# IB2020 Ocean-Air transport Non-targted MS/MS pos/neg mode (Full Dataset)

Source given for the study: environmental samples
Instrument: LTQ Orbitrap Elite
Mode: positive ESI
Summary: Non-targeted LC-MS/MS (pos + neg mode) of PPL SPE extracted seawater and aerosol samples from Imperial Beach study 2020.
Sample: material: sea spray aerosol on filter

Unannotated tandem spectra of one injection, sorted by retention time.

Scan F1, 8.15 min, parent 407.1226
m/z;intensité
207.0990;1
349.1644;1
371.1463;2
407.1227;100

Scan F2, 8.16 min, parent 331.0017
m/z;intensité
81.0694;29
98.9834;53
109.1005;48
203.1059;46
217.0829;36
267.1734;37
271.0961;40
285.1849;82
303.1000;48
312.2643;41
313.1832;84
313.2160;40
316.0578;100

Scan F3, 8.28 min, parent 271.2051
m/z;intensité
109.1009;4
131.0856;2
143.0854;3
145.1010;3
155.0856;3
157.1012;3
169.1010;3
171.1165;3
173.1323;10
183.1165;4
185.1323;23
187.1478;7
197.1322;17
199.1479;23
201.1268;2
201.1642;2
211.1114;2
211.1476;10
213.1634;11
215.1073;2
215.1430;6
225.1274;3
225.1628;4
229.1211;3
229.1577;3
241.1948;8
243.0986;3
243.1369;3
243.1733;2
243.2105;4
248.0437;4
253.0844;3
253.1217;5
253.1592;6
253.1946;18
271.2069;100

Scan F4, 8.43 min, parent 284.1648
m/z;intensité
51.9238;3
71.9627;3
82.8670;3
94.0627;4
108.9699;2
109.8550;2
114.9413;3
126.8486;2
132.9330;3
135.0119;3
155.0549;25
172.0398;91
190.0506;4
200.1172;3
205.9835;3
242.1262;3
246.8398;3
252.1959;9
256.1395;6
256.1694;3
257.0947;4
260.2394;3
264.0563;7
266.1212;6
266.1555;5
268.0523;7
272.0644;3
281.0386;3
284.1668;100

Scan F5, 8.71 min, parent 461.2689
m/z;intensité
285.1254;1
376.1669;18
377.1747;100
378.1776;4
461.2656;75

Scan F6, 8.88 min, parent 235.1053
m/z;intensité
111.0533;22
151.0387;56
152.0419;3
235.1055;100

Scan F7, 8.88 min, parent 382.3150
m/z;intensité
55.0832;81
64.0801;78
64.9575;72
69.9276;74
70.0602;87
78.9557;73
127.1186;99
148.0418;86
214.7516;77
233.1316;100
244.1752;80
263.8508;89
277.9875;82
278.7669;78
283.0973;90

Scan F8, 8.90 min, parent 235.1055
m/z;intensité
111.0533;17
151.0387;45
152.0421;1
235.1056;100

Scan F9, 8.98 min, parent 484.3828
m/z;intensité
483.2936;69
484.1114;28
484.2948;100

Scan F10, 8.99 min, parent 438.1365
m/z;intensité
211.0919;10
354.2000;10
397.1135;9
410.1148;64
415.1209;71
433.1329;100

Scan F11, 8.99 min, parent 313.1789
m/z;intensité
95.0851;2
109.1008;1
114.0910;3
131.1174;1
145.0645;2
167.1061;1
171.0799;1
171.1164;2
185.0956;100
187.1112;1
197.0956;8
211.1111;7
225.1270;1
225.1630;2
249.1631;3
253.1566;1
267.1736;22
285.1847;1
295.1669;2
313.1757;80

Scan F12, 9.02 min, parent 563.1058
m/z;intensité
107.0845;2
229.1408;3
563.1055;100

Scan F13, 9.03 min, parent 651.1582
m/z;intensité
83.0350;1
107.1099;1
124.1005;1
135.9196;1
174.8487;1
213.1079;2
256.0568;2
305.9939;1
321.1276;2
323.1450;2
340.3083;1
342.7472;1
351.1411;2
353.1971;5
371.2091;7
415.6591;2
430.2245;2
468.4759;2
476.1819;2
481.6548;2
651.1567;100

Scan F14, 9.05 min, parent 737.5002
m/z;intensité
737.4995;100

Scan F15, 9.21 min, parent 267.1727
m/z;intensité
81.0693;2
85.0643;2
93.0695;1
95.0849;3
98.9837;100
107.0851;2
109.1006;3
116.9942;11
121.1007;2
123.0796;2
123.1161;2
125.0952;1
133.1006;1
135.1164;1
137.0956;3
140.0103;3
147.1168;2
149.1320;1
151.1108;1
155.0461;4
155.0700;2
158.1895;1
159.0411;1
165.1268;1
189.1627;1
211.1105;2
221.1900;2
225.0904;1
225.1272;5
231.1733;2
239.1053;2
239.1410;2
249.1265;2
249.1840;16
249.2213;1
267.1731;20

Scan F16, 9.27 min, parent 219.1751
m/z;intensité
161.0381;9
171.0230;7
183.0234;6
185.0386;14
195.0224;36
196.0303;8
209.0383;53
213.0340;16
217.0293;6
219.1730;100

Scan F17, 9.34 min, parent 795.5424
m/z;intensité
795.5417;100
795.6681;3

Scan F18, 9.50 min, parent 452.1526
m/z;intensité
54.0252;20
56.9519;23
71.0224;28
90.1005;21
95.9849;24
127.8622;25
228.1002;23
229.0958;25
275.7375;24
275.7645;28
281.9864;26
285.7290;24
321.3141;26
323.7807;22
359.1693;28
367.1656;26
373.2205;27
407.2773;39
424.1316;100
447.1481;48
452.1475;64

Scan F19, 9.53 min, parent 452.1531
m/z;intensité
165.0880;46
424.1307;100

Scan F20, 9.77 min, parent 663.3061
m/z;intensité
56.0704;35
56.9580;43
82.9116;45
97.0524;43
97.9832;47
101.9567;46
125.0221;45
133.1662;60
135.0795;49
159.0773;47
187.0925;50
229.1403;100
238.7657;45
249.1456;48
261.1300;50
324.8445;48
439.4289;51
504.4909;47
538.6520;49
599.7986;45

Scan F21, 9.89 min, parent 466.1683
m/z;intensité
105.8463;1
109.1007;2
127.9138;2
167.0811;1
167.0930;1
174.8175;1
177.8176;2
195.0996;1
229.1391;3
234.0442;2
247.0885;4
260.1026;3
261.1047;9
262.1155;4
268.3207;1
273.1019;2
275.1216;3
283.9887;2
302.1438;3
303.1506;10
312.0228;2
341.0591;3
355.0752;3
363.2012;3
382.0985;5
382.1517;20
397.4008;1
410.1110;2
420.1331;8
425.1385;10
438.1467;76
443.1520;78
454.7325;1
460.1622;2
461.1630;100
466.1649;19

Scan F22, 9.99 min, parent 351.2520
m/z;intensité
81.0693;14
83.0851;9
95.0851;19
107.0854;13
109.1007;18
119.0846;10
121.1011;17
123.0797;8
123.1166;27
133.1005;9
135.1163;12
137.0952;9
147.1158;8
149.0950;9
149.1315;14
161.1317;9
163.1468;8
167.1430;11
181.1214;10
185.1160;8
191.1781;9
195.1747;15
201.1264;9
201.1629;21
213.1272;13
241.1956;15
261.1833;10
273.2211;19
277.2143;10
283.2051;56
301.2155;41
315.2299;25
319.2265;22
333.2404;61
333.2769;30
351.2472;100

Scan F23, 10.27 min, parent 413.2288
m/z;intensité
357.1665;3
413.2307;100

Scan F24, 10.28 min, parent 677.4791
m/z;intensité
677.4800;100
677.5781;3
677.6248;3

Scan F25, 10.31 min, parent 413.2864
m/z;intensité
109.1008;1
301.1402;1
329.1732;1
413.2833;100

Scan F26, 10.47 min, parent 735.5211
m/z;intensité
735.5209;100
735.6835;3

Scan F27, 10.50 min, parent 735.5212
m/z;intensité
735.5211;100

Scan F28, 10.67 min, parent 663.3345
m/z;intensité
201.1096;1
229.1409;1
543.3850;3
544.3962;1
663.3339;100

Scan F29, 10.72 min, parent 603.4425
m/z;intensité
603.4430;100

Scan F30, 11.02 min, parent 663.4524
m/z;intensité
60.9003;5
70.0349;5
88.9955;6
99.0464;6
184.9404;6
199.8777;7
205.9763;6
322.1181;9
522.3001;7
546.2260;6
593.7557;6
625.3607;7
625.6262;6
663.4448;100

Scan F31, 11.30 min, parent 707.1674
m/z;intensité
53.9694;2
59.9938;3
69.9347;3
76.0933;3
105.0398;3
115.1050;2
135.8261;3
137.9470;3
157.8374;2
197.0783;5
211.0929;4
222.9954;2
229.1411;5
240.1622;3
259.0659;2
271.2310;3
321.1642;4
383.1357;3
413.3869;3
423.1994;7
446.3596;3
503.3552;3
519.3603;8
533.3782;6
545.4105;3
565.8203;4
574.6407;3
707.1675;100

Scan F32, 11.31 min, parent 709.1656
m/z;intensité
58.0051;9
61.9671;8
63.9249;8
69.9175;7
71.9565;8
77.0463;7
148.1942;8
225.0296;7
229.1408;9
303.9945;8
411.9943;9
616.2879;8
709.1667;100

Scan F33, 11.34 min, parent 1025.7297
m/z;intensité
58.0473;2
64.9723;2
64.9862;2
81.1133;2
224.2093;2
233.8582;2
317.0319;2
333.9904;3
357.3606;2
410.8843;2
457.5555;2
487.1794;2
492.5261;2
763.9757;2
1025.7284;100

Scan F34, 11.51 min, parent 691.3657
m/z;intensité
63.0719;1
86.8988;1
193.0447;1
193.0618;1
229.1405;1
257.1353;1
269.1350;1
341.2635;1
353.7679;1
356.0494;1
369.9818;1
371.0047;1
403.1261;1
418.8401;1
571.4150;4
642.7829;1
691.3643;100

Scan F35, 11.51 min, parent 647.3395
m/z;intensité
52.0718;1
62.0577;1
80.9797;1
105.0753;1
114.0574;1
125.8762;2
149.1313;1
195.0975;2
214.0701;1
299.7287;1
325.2098;2
335.2156;1
346.3834;1
352.0036;1
365.3331;1
391.2047;3
453.3518;1
467.3772;1
475.3339;4
489.3567;4
527.3850;3
647.3301;100

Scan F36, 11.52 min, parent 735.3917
m/z;intensité
69.0736;1
81.0186;1
119.1300;1
153.9324;1
222.9480;1
229.1412;1
255.8404;2
295.9238;1
433.8137;1
461.7859;1
465.2788;1
482.3209;1
507.3609;2
563.3881;2
571.5219;1
585.0140;1
606.3682;1
615.4351;4
735.3897;100

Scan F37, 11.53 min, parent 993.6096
m/z;intensité
112.8402;2
201.1121;4
313.2361;10
338.0675;2
342.7719;3
376.3270;2
476.4702;2
481.2754;19
535.3226;16
629.7930;3
651.2611;2
681.3793;11
735.4151;6
881.4639;5
993.6083;100

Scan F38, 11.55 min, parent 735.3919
m/z;intensité
61.9677;54
64.0808;52
79.1105;58
94.0676;57
105.0518;54
158.1430;53
159.9267;57
180.0587;57
249.8342;58
260.7650;60
293.6798;61
345.0083;54
361.8591;60
367.8308;60
384.0690;54
447.2890;61
451.8339;53
507.3599;100
541.2607;66
615.4289;61
654.8668;60

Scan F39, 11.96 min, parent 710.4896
m/z;intensité
61.0086;3
65.0726;3
109.9513;3
132.0677;4
133.1007;4
165.1924;3
199.1694;4
216.8879;5
234.2619;4
247.2420;4
248.2366;8
259.2427;13
272.2586;10
276.2678;100
294.2773;6
299.0603;3
362.3991;4
367.3393;3
479.2298;8
490.1330;3
495.2575;4
497.2444;12
535.2960;20
553.3054;12
591.3594;25
647.4207;24

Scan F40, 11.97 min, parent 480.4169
m/z;intensité
57.0702;5
71.0852;12
80.9055;2
98.9838;100
112.9211;2
116.9939;8
119.0266;2
162.9841;2
193.1074;2
201.8183;2
224.7761;3
330.9436;3
383.7478;3
410.6976;3
